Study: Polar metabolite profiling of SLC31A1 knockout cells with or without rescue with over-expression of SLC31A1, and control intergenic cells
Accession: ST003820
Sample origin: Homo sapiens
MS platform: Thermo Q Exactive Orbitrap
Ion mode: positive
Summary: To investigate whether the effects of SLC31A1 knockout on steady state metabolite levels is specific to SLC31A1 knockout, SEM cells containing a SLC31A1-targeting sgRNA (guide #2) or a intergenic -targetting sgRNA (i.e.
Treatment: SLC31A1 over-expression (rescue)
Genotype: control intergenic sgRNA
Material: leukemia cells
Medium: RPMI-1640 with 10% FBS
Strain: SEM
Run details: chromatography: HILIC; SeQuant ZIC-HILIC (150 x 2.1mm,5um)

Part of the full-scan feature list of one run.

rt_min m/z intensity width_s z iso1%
1.87 787.666 1.0e6 21 - -
1.87 502.293 9.8e5 14 - -
1.87 308.149 8.9e5 9 - -
1.87 299.162 8.3e5 8 - -
1.87 480.309 8.1e5 11 - -
1.87 468.975 7.6e5 14 - -
1.87 305.247 5.9e5 11 - -
1.90 290.171 2.3e6 11 - -
1.90 482.324 2.0e6 19 - -
1.90 162.076 2.0e6 11 - -
1.90 275.128 1.8e6 16 - -
1.90 502.041 1.7e6 14 - -
1.90 315.178 1.3e6 14 - -
1.90 501.115 1.2e6 14 - -
1.90 284.222 1.1e6 8 - -
1.90 305.174 1.1e6 19 - -
1.90 373.183 1.0e6 14 - -
1.90 510.392 1.0e6 16 - -
1.90 374.204 9.9e5 13 - -
1.90 214.119 9.4e5 11 - -
1.90 424.027 9.2e5 8 - -
1.90 289.151 8.7e5 8 - -
1.90 320.170 7.9e5 14 - -
1.90 109.101 7.6e5 32 - -
1.90 293.196 7.2e5 9 - -
1.90 353.079 6.3e5 8 - -
1.93 158.154 2.1e6 14 - -
1.93 193.159 2.1e6 16 - -
1.93 211.169 1.9e6 16 - -
1.93 309.227 1.6e6 9 - -
1.93 239.128 1.5e6 11 - -
1.93 362.204 1.3e6 9 - -
1.93 257.124 1.2e6 11 - -
1.93 298.151 1.1e6 13 - -
1.93 209.154 1.0e6 13 - -
1.93 278.094 1.0e6 9 - -
1.93 477.242 9.4e5 11 - -
1.93 101.060 9.1e5 9 - -
1.93 235.154 8.8e5 6 - -
1.93 457.216 8.8e5 16 - -
1.93 330.177 8.4e5 11 - -
1.93 306.125 7.5e5 11 - -
1.95 214.180 2.1e6 21 - -
1.95 113.060 2.0e6 8 - -
1.95 445.215 2.0e6 14 - -
1.95 370.183 1.6e6 13 - -
1.95 192.138 1.6e6 11 - -
1.95 246.145 1.5e6 9 - -
1.95 393.209 1.3e6 14 - -
1.95 318.177 1.3e6 13 - -
1.95 608.386 1.2e6 17 - -
1.95 144.102 1.2e6 14 - -
1.95 411.173 1.1e6 17 - -
1.95 391.194 1.1e6 11 - -
1.95 402.209 8.1e5 9 - -
1.95 497.222 7.8e5 13 - -
1.95 652.412 6.9e5 6 - -
1.95 482.361 6.6e5 14 - -
1.95 195.099 5.3e5 10 - -
1.98 275.135 2.4e6 11 - -
1.98 307.161 2.3e6 10 - -
1.98 520.509 2.3e6 38 1 27
1.98 256.191 2.2e6 13 - -
1.98 277.150 1.9e6 13 - -
1.98 564.359 1.9e6 14 - -
1.98 288.217 1.4e6 17 - -
1.98 175.148 1.1e6 17 - -
1.98 155.081 9.9e5 18 - -
1.98 456.218 9.3e5 6 - -
1.98 272.222 9.2e5 6 - -
1.98 549.274 9.2e5 13 - -
1.98 316.162 8.4e5 6 - -
1.98 207.159 8.4e5 8 - -
1.98 309.177 7.9e5 8 - -
1.98 254.211 7.8e5 8 - -
1.98 271.151 7.3e5 10 - -
1.98 288.290 6.9e5 14 - -
1.98 200.164 6.7e5 21 - -
1.98 250.178 6.1e5 6 - -
2.01 286.151 2.1e6 17 - -
2.01 529.249 1.3e6 14 - -
2.01 352.132 1.3e6 10 - -
2.01 378.987 1.3e6 11 - -
2.01 123.080 1.2e6 16 - -
2.01 141.102 1.1e6 11 - -
2.01 97.076 1.1e6 16 - -
2.01 286.201 8.9e5 11 - -
2.01 163.133 8.4e5 6 - -
2.01 173.092 8.2e5 10 - -
2.01 603.283 8.0e5 10 - -
2.01 487.099 7.1e5 19 - -
2.03 373.062 2.3e6 10 - -
2.03 313.125 1.8e6 14 - -
2.03 130.086 1.8e6 21 - -
2.03 256.127 1.8e6 10 - -
2.03 356.014 1.4e6 11 - -
2.03 273.119 1.4e6 8 - -
2.03 473.084 1.3e6 14 - -
2.03 436.252 1.3e6 6 - -
2.03 225.196 1.2e6 13 - -
2.03 305.146 1.2e6 8 - -
2.03 220.133 1.2e6 8 - -
2.03 228.134 1.1e6 10 - -
2.03 330.152 1.1e6 10 - -
2.03 413.176 9.9e5 8 - -
2.03 403.191 8.7e5 10 - -
2.03 254.088 7.9e5 10 - -
2.03 217.107 7.5e5 11 - -
2.03 442.215 7.3e5 11 - -
2.03 184.133 5.5e5 22 - -
2.06 415.191 2.3e6 11 - -
2.06 250.063 2.2e6 10 - -
2.06 274.189 2.2e6 10 - -
2.06 237.169 2.2e6 10 - -
2.06 216.196 2.1e6 11 - -
2.06 257.222 2.0e6 11 - -
2.06 438.267 2.0e6 10 - -
2.06 301.285 1.6e6 11 - -
2.06 112.076 1.6e6 13 - -
2.06 115.087 1.4e6 21 - -
2.06 340.223 1.4e6 8 - -
2.06 379.194 1.4e6 10 - -
2.06 170.110 1.3e6 10 - -
2.06 381.209 1.1e6 10 - -
2.06 274.221 9.2e5 6 - -
2.06 252.060 8.3e5 6 - -
2.06 522.300 7.6e5 6 - -
2.06 243.145 6.9e5 14 - -
2.09 129.066 2.2e6 16 - -
2.09 140.107 2.1e6 13 - -
2.09 367.147 2.1e6 16 - -
2.09 266.173 1.9e6 8 - -
2.09 358.183 1.8e6 11 - -
2.09 401.176 1.7e6 10 - -
2.09 198.185 1.6e6 11 - -
2.09 264.217 1.5e6 11 - -
2.09 88.076 1.5e6 106 - -
2.09 465.242 1.4e6 13 - -
2.09 475.225 1.4e6 19 - -
2.09 517.249 1.3e6 14 - -
2.09 328.159 1.2e6 13 - -
2.09 385.158 1.2e6 17 - -
2.09 345.152 1.2e6 11 - -
2.09 170.111 1.1e6 8 - -
2.09 499.224 1.0e6 8 - -
2.09 412.192 9.3e5 10 - -
2.09 208.170 7.6e5 8 - -
2.09 510.300 7.5e5 8 - -
2.09 547.258 6.9e5 17 - -
2.09 306.177 6.6e5 6 - -
2.09 181.170 5.9e5 11 - -
2.09 155.107 4.3e5 21 - -
2.11 265.150 2.4e6 6 - -
2.11 158.081 2.1e6 8 - -
2.11 156.077 2.0e6 21 - -
2.11 327.201 1.9e6 6 - -
2.11 242.125 1.9e6 17 - -
2.11 485.223 1.7e6 14 - -
2.11 485.207 1.7e6 10 - -
2.11 158.092 1.6e6 19 - -
2.11 571.256 1.6e6 11 - -
2.11 347.168 1.5e6 13 - -
2.11 257.136 1.3e6 8 - -
2.11 266.223 1.3e6 10 - -
2.11 273.253 1.2e6 17 - -
2.11 432.311 1.2e6 8 - -
2.11 158.118 1.2e6 14 - -
2.11 310.213 1.0e6 6 - -
2.11 180.175 1.0e6 6 - -
2.11 453.195 1.0e6 14 - -
2.11 463.226 7.7e5 8 - -
2.11 183.088 6.4e5 19 - -
2.11 312.141 6.2e5 10 - -
2.11 450.321 5.7e5 6 - -
2.14 559.256 2.5e6 11 - -
2.14 198.098 2.4e6 11 - -
2.14 236.047 2.1e6 10 - -
2.14 115.050 2.0e6 16 - -
2.14 441.196 2.0e6 11 - -
2.14 337.137 1.9e6 17 - -
2.14 505.248 1.8e6 11 - -
2.14 188.103 1.8e6 17 - -
2.14 74.060 1.6e6 14 - -
2.14 262.151 1.6e6 13 - -
2.14 71.060 1.6e6 10 - -
2.14 296.233 1.5e6 10 - -
2.14 230.175 1.4e6 6 - -
2.14 230.125 1.4e6 10 - -
2.14 439.180 1.3e6 11 - -
2.14 643.289 1.2e6 10 - -
2.14 557.238 1.1e6 8 - -
2.14 156.138 1.1e6 11 - -
2.14 631.288 9.8e5 10 - -
2.14 545.256 9.6e5 10 - -
2.14 516.009 9.2e5 8 - -
2.14 589.282 9.1e5 10 - -
2.14 140.045 9.1e5 14 - -
2.14 430.216 8.9e5 11 - -
2.14 135.102 8.1e5 13 - -
2.14 326.157 7.9e5 10 - -
